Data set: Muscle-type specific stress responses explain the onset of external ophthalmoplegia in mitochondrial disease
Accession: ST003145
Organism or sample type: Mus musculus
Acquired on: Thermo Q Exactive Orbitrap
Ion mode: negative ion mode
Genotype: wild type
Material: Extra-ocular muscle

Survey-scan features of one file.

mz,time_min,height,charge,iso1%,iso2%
59.985,19.40,2.7e5,-,-,-
61.006,19.42,2.4e6,-,-,-
85.030,19.54,4.2e5,-,-,-
73.030,19.54,1.8e5,-,-,-
171.139,19.58,2.0e5,-,-,-
117.020,19.62,1.7e5,-,-,-
60.968,19.64,2.0e5,-,-,-
91.649,19.66,1.3e5,-,-,-
98.025,19.68,1.8e5,-,-,-
103.015,19.68,1.4e5,-,-,-
227.202,19.71,2.8e5,-,-,-
134.961,19.77,2.8e5,-,-,-
61.006,19.79,4.7e6,-,-,-
60.987,19.79,1.0e6,-,-,-
87.045,19.79,2.1e5,-,-,-
61.018,19.83,2.3e5,-,-,-
60.988,19.85,1.5e6,-,-,-
73.030,19.87,1.7e5,-,-,-
120.972,19.89,2.9e5,-,-,-
227.202,19.91,2.0e5,-,-,-
60.942,19.93,5.7e5,-,-,-
233.154,19.93,2.0e5,-,-,-
129.092,19.99,2.3e5,-,-,-
117.020,20.03,1.3e5,-,-,-
199.170,20.11,1.8e5,-,-,-
116.072,20.15,2.9e5,-,-,-
114.056,20.17,1.7e5,-,-,-
74.025,20.19,2.7e5,-,-,-
213.078,20.25,2.6e5,-,-,-
100.986,20.25,2.2e5,-,-,-
86.025,20.27,1.9e5,-,-,-
60.988,20.29,1.4e6,-,-,-
60.988,20.35,1.9e6,-,-,-
61.000,20.35,7.4e5,-,-,-
179.056,20.35,2.1e5,-,-,-
59.985,20.37,2.5e5,-,-,-
78.959,20.37,2.4e5,-,-,-
129.092,20.41,2.1e5,-,-,-
168.961,20.43,1.4e5,-,-,-
114.056,20.47,1.6e5,-,-,-
87.045,20.53,2.9e5,-,-,-
148.962,20.53,1.8e5,-,-,-
101.025,20.57,2.6e5,-,-,-
94.993,20.61,8.0e5,-,-,-
60.021,20.61,2.1e5,-,-,-
59.025,20.69,1.4e5,-,-,-
156.943,20.79,2.1e5,-,-,-
60.980,20.85,2.5e6,-,-,-
60.988,20.87,1.3e6,-,-,-
74.994,20.89,5.1e5,-,-,-
71.014,20.89,1.8e5,-,-,-
90.972,20.91,1.3e6,-,-,-
61.006,20.95,3.8e6,-,-,-
148.962,20.97,3.6e5,-,-,-
115.040,20.97,3.5e5,-,-,-
102.056,20.97,3.0e5,-,-,-
59.025,20.97,1.4e5,-,-,-
179.056,20.99,2.0e5,-,-,-
117.020,21.07,2.1e5,-,-,-
98.025,21.07,2.0e5,-,-,-
100.986,21.07,1.8e5,-,-,-
199.170,21.09,2.0e5,-,-,-
101.025,21.11,2.3e5,-,-,-
91.040,21.19,6.0e5,-,-,-
179.056,21.21,2.0e5,-,-,-
166.054,21.27,8.9e5,-,-,-
60.008,21.30,6.8e5,-,-,-
96.970,21.36,8.1e5,-,-,-
60.997,21.40,1.6e6,-,-,-
205.160,21.40,2.8e5,-,-,-
129.092,21.40,2.7e5,-,-,-
165.041,21.44,2.9e5,-,-,-
94.993,21.46,3.3e5,-,-,-
60.981,21.48,3.7e6,-,-,-
91.022,21.48,2.7e6,-,-,-
239.140,21.48,2.3e5,-,-,-
116.072,21.53,2.4e5,-,-,-
213.078,21.53,2.3e5,-,-,-
60.997,21.56,2.1e6,-,-,-
121.030,21.66,5.2e5,-,-,-
60.988,21.70,2.1e6,-,-,-
60.980,21.72,2.5e6,-,-,-
60.998,21.72,2.0e6,-,-,-
135.945,21.72,4.1e5,-,-,-
165.041,21.74,3.0e5,-,-,-
169.098,21.79,1.9e5,-,-,-
121.041,21.83,3.2e5,-,-,-
98.949,21.84,9.2e5,-,-,-
115.040,21.89,2.9e5,-,-,-
116.072,21.89,2.9e5,-,-,-
100.946,21.91,4.4e5,-,-,-
59.014,21.93,2.0e6,-,-,-
75.009,21.95,2.3e5,-,-,-
86.025,22.01,2.1e5,-,-,-
60.980,22.05,3.4e6,-,-,-
60.981,22.05,2.5e6,-,-,-
61.006,22.09,4.2e6,-,-,-
169.098,22.13,3.0e5,-,-,-
73.030,22.15,2.4e5,-,-,-
91.649,22.15,1.6e5,-,-,-
60.988,22.17,1.0e6,-,-,-
115.040,22.17,3.3e5,-,-,-
269.248,22.17,2.7e5,-,-,-
117.020,22.29,1.7e5,-,-,-
60.988,22.39,1.4e6,-,-,-
61.044,22.39,3.6e5,-,-,-
171.139,22.39,2.1e5,-,-,-
102.056,22.41,1.7e5,-,-,-
283.257,22.45,2.3e5,-,-,-
199.170,22.47,2.6e5,-,-,-
116.072,22.51,3.3e5,-,-,-
265.147,22.51,3.1e5,-,-,-
86.025,22.55,2.8e5,-,-,-
165.041,22.55,2.5e5,-,-,-
121.041,22.59,3.6e5,-,-,-
59.997,22.61,3.5e5,-,-,-
61.006,22.63,4.3e6,-,-,-
60.996,22.63,2.6e6,-,-,-
62.013,22.63,3.5e5,-,-,-
117.020,22.65,1.7e5,-,-,-
169.098,22.69,2.8e5,-,-,-
90.028,22.73,2.8e5,-,-,-
102.056,22.73,2.6e5,-,-,-
91.649,22.73,1.6e5,-,-,-
60.998,22.77,2.6e6,-,-,-
213.078,22.79,3.4e5,-,-,-
115.040,22.87,2.4e5,-,-,-
60.955,22.91,2.7e5,-,-,-
283.257,22.95,1.9e5,-,-,-
227.202,22.97,3.8e5,-,-,-
171.139,22.99,2.8e5,-,-,-
60.981,23.09,4.0e6,-,-,-
101.061,23.13,6.2e5,-,-,-
60.021,23.15,3.7e5,-,-,-
60.981,23.17,3.0e6,-,-,-
60.988,23.17,1.2e6,-,-,-
72.009,23.17,2.0e5,-,-,-
265.147,23.19,2.5e5,-,-,-
116.928,23.19,1.6e5,-,-,-
199.170,23.21,2.6e5,-,-,-
135.945,23.29,2.3e5,-,-,-
171.139,23.33,2.3e5,-,-,-
61.044,23.35,4.2e5,-,-,-
87.045,23.37,4.1e5,-,-,-
72.009,23.39,2.5e5,-,-,-
129.092,23.47,2.2e5,-,-,-
86.025,23.49,3.1e5,-,-,-
61.006,23.59,2.2e6,-,-,-
154.087,23.71,2.3e5,-,-,-
269.249,23.71,2.0e5,-,-,-
165.041,23.73,1.8e5,-,-,-
61.006,23.83,4.7e6,-,-,-
60.997,23.83,2.7e6,-,-,-
116.072,23.83,2.3e5,-,-,-
60.998,23.97,1.1e6,-,-,-
